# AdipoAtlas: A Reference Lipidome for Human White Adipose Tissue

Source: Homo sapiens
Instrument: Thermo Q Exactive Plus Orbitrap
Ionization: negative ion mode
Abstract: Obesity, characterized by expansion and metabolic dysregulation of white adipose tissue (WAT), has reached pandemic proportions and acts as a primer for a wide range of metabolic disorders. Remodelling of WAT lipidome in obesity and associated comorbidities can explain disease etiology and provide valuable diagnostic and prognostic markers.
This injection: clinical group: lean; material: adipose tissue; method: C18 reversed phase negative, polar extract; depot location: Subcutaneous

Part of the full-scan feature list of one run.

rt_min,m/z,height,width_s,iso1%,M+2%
6.57,771.335,5.8e4,13,38,-
6.57,845.340,4.7e4,14,-,-
6.60,372.275,1.2e5,10,25,-
6.64,634.334,3.0e5,15,32,9
6.64,702.321,1.4e5,14,32,-
6.64,764.292,4.5e4,10,30,-
6.65,770.309,5.3e4,18,45,-
6.65,696.304,4.1e4,13,-,-
6.68,485.338,2.8e5,10,25,-
6.68,556.318,4.9e4,15,-,-
6.69,178.978,1.1e6,6,-,-
6.69,176.979,4.5e4,107,-,-
6.71,478.294,1.2e5,12,32,-
6.72,386.291,4.0e5,10,24,4
6.72,376.262,7.9e4,10,22,-
6.73,134.865,8.7e5,23,-,-
6.76,178.978,1.0e6,8,-,-
6.80,134.865,8.0e5,5,-,-
6.84,158.978,5.9e5,16,-,-
6.87,178.978,9.4e5,6,-,-
6.89,243.953,4.9e4,62,-,-
6.91,302.899,5.2e4,109,-,-
6.92,207.837,4.4e4,31,-,-
6.92,461.312,4.1e4,8,34,-
6.94,417.286,5.2e4,10,-,-
6.95,271.228,7.9e4,11,22,-
6.96,134.865,8.9e5,8,-,-
6.98,284.925,4.2e4,93,-,-
7.01,373.260,6.2e4,8,-,-
7.02,327.244,6.2e4,8,-,-
7.03,301.217,1.1e5,8,20,-
7.04,178.978,9.7e5,12,-,-
7.04,168.836,4.5e4,77,-,-
7.05,166.924,9.5e4,430,-,-
7.08,387.156,4.5e4,8,-,-
7.09,288.937,1.1e5,143,-,-
7.09,170.833,5.5e4,79,-,-
7.11,304.914,2.5e5,377,-,-
7.11,285.207,7.6e4,10,-,-
7.11,592.323,5.0e4,18,-,-
7.11,524.336,3.7e5,18,26,-
7.13,379.922,5.9e4,114,-,-
7.16,316.948,7.1e5,183,-,-
7.21,436.283,1.5e5,12,22,-
7.24,134.865,8.8e5,21,-,-
7.25,653.406,2.4e5,10,42,8
7.26,277.217,8.0e4,12,23,-
7.26,303.244,6.9e4,9,22,-
7.30,134.865,8.7e5,3,-,-
7.35,526.352,1.5e5,19,27,-
7.35,465.301,4.8e4,7,36,-
7.36,550.352,7.4e4,16,-,-
7.36,297.243,5.5e4,25,-,-
7.39,134.865,8.9e5,5,-,-
7.42,327.921,4.6e4,110,-,-
7.43,134.865,8.8e5,4,-,-
7.44,655.422,9.7e5,9,43,9
7.45,701.427,2.3e5,10,42,-
7.45,691.399,1.9e5,9,42,29
7.45,462.299,5.8e4,13,33,-
7.45,388.307,4.8e4,9,-,-
7.46,718.417,4.7e4,10,-,-
7.47,339.233,4.4e4,8,-,-
7.48,554.347,6.0e4,13,28,-
7.50,572.852,6.5e4,74,-,-
7.50,560.886,4.9e4,77,-,-
7.50,365.237,4.0e4,8,-,-
7.51,583.257,1.3e5,9,35,-
7.51,504.865,9.4e4,76,-,-
7.51,402.885,4.5e4,78,-,-
7.54,178.978,8.5e5,23,-,-
7.54,552.367,8.0e4,21,30,-
7.54,644.851,7.3e4,76,-,-
7.55,372.901,1.5e5,291,-,-
7.55,462.880,7.3e4,82,-,-
7.55,370.887,6.1e4,82,-,-
7.56,344.281,4.4e4,9,-,-
7.56,424.912,6.9e4,81,-,-
7.56,356.925,5.8e4,114,-,-
7.56,598.855,4.8e4,78,-,-
7.59,265.951,4.2e4,107,-,-
7.59,712.839,4.2e4,53,-,-
7.60,576.864,1.2e5,78,-,-
7.60,299.259,5.7e4,10,25,-
7.60,598.897,4.1e4,10,-,-
7.61,310.931,7.1e5,282,-,-
7.61,352.912,6.2e4,80,-,-
7.62,718.856,4.7e4,31,-,-
7.62,650.868,9.5e4,73,-,-
7.62,395.909,4.7e4,77,-,-
7.63,440.889,2.2e5,82,-,-
7.63,191.946,1.2e5,136,-,-
7.63,447.909,4.1e4,77,35,-
7.68,134.865,9.7e5,20,-,-
7.72,297.243,6.9e4,11,20,-
7.72,561.122,4.7e4,10,-,-
7.73,115.921,6.1e5,113,-,-
7.73,389.176,4.3e4,11,-,-
7.74,361.181,5.4e4,10,-,-
7.75,227.202,4.5e4,16,-,-
7.77,356.130,8.7e4,11,-,-
7.80,134.865,9.1e5,6,-,-
7.87,327.233,1.1e6,9,24,3
7.88,134.865,8.9e5,5,-,-
7.88,300.902,1.4e5,114,-,-
7.88,395.220,8.3e4,9,29,-
7.88,520.850,5.1e4,104,-,-
7.88,463.208,5.2e4,8,-,-
7.88,376.904,5.0e4,110,-,-
7.89,154.919,5.7e4,207,-,-
7.90,370.296,6.9e4,10,29,-
7.90,452.862,6.4e4,109,-,-
7.91,271.228,1.4e5,27,-,-
7.94,134.865,9.4e5,5,-,-
7.96,134.865,9.0e5,4,-,-
7.97,393.214,1.4e5,8,19,-
7.99,695.417,8.3e4,9,53,-
7.99,491.112,4.3e4,9,-,-
8.00,158.975,8.3e5,3,-,-
8.01,383.175,4.8e4,11,27,-
8.01,331.221,4.2e4,8,-,-
8.04,451.163,8.2e4,10,-,-
8.04,435.185,5.2e4,11,24,-
8.04,321.205,4.1e4,13,-,-
8.05,253.217,2.2e5,12,-,-
8.07,134.865,9.8e5,7,-,-
8.07,387.197,8.1e4,10,25,-
8.07,415.192,7.0e4,12,-,-
8.07,519.150,6.0e4,12,-,-
8.07,655.125,5.2e4,13,-,-
8.08,697.432,3.1e5,8,45,12
8.08,382.145,1.2e5,12,-,-
8.08,587.138,8.3e4,12,-,-
8.09,743.438,7.5e4,8,54,-
8.09,733.409,7.4e4,8,52,-
8.09,636.350,5.8e4,15,-,-
8.11,568.362,4.4e5,14,31,7
8.17,134.865,1.0e6,8,-,-
8.20,416.302,1.6e5,10,25,-
8.20,406.273,5.6e4,10,-,-
8.20,228.903,4.2e4,103,-,-
8.21,502.427,5.5e4,8,46,-
8.23,299.259,6.2e4,10,33,-
8.26,134.865,9.9e5,6,-,-
8.26,439.208,7.1e4,10,-,-
8.26,569.166,5.2e4,9,-,-
8.27,637.153,4.9e4,10,43,-
8.28,371.220,1.2e5,9,27,-
8.29,433.191,8.1e4,9,29,-
8.29,501.178,7.0e4,10,-,-
8.29,485.201,4.6e4,9,-,-
8.29,437.213,4.5e4,11,-,-
8.33,536.884,5.3e4,102,-,-
8.34,134.865,9.6e5,4,-,-
8.36,288.937,1.1e5,39,16,-
8.37,510.881,7.7e4,26,-,-
8.38,364.938,4.0e4,22,-,-
8.39,572.852,6.8e4,21,-,-
8.39,560.886,4.3e4,20,-,-
8.39,134.865,9.6e5,5,-,-
8.39,378.918,7.7e5,114,-,-
8.39,452.923,3.2e5,105,-,-
8.39,514.893,3.1e5,25,-,-
8.39,362.941,2.5e5,28,-,-
8.39,294.953,2.3e5,247,-,-
8.39,520.910,1.7e5,28,-,-
8.39,508.876,1.7e5,21,-,-
8.39,374.907,1.4e5,106,-,-
8.39,588.898,1.1e5,23,-,-
8.39,650.868,9.3e4,21,-,-
8.39,430.928,8.2e4,28,-,-
8.39,530.867,7.2e4,26,-,-
8.39,498.916,5.1e4,24,-,-
8.39,526.867,4.3e4,17,-,-
8.40,576.864,1.1e5,21,16,42
8.40,442.894,1.0e5,107,-,-
8.40,216.937,5.7e4,29,-,-
8.41,215.868,6.3e4,20,-,-
8.41,217.865,4.0e4,16,-,-
8.42,640.839,4.0e4,19,-,-
8.43,446.906,4.4e5,109,-,-
8.43,368.890,1.9e5,111,-,-
8.43,279.244,1.5e5,10,18,-
8.43,297.244,1.1e5,12,24,-
8.43,296.890,5.6e4,105,-,-
8.43,377.143,5.3e4,10,-,-
8.43,718.856,5.0e4,12,-,-
8.43,656.885,4.2e4,13,-,-
8.44,178.978,7.2e5,29,-,-
8.44,582.881,1.9e5,22,12,-
8.44,436.877,1.2e5,26,-,-
8.44,308.916,9.1e4,107,-,-
8.44,644.852,7.4e4,14,-,-
8.44,468.897,6.4e4,106,-,-
8.44,492.899,6.4e4,13,-,-
8.44,598.855,4.9e4,21,-,-
8.44,588.837,4.3e4,11,-,-
8.45,134.865,9.2e5,4,-,-
8.45,310.931,7.1e5,12,7,2
8.45,256.955,8.1e4,21,-,-
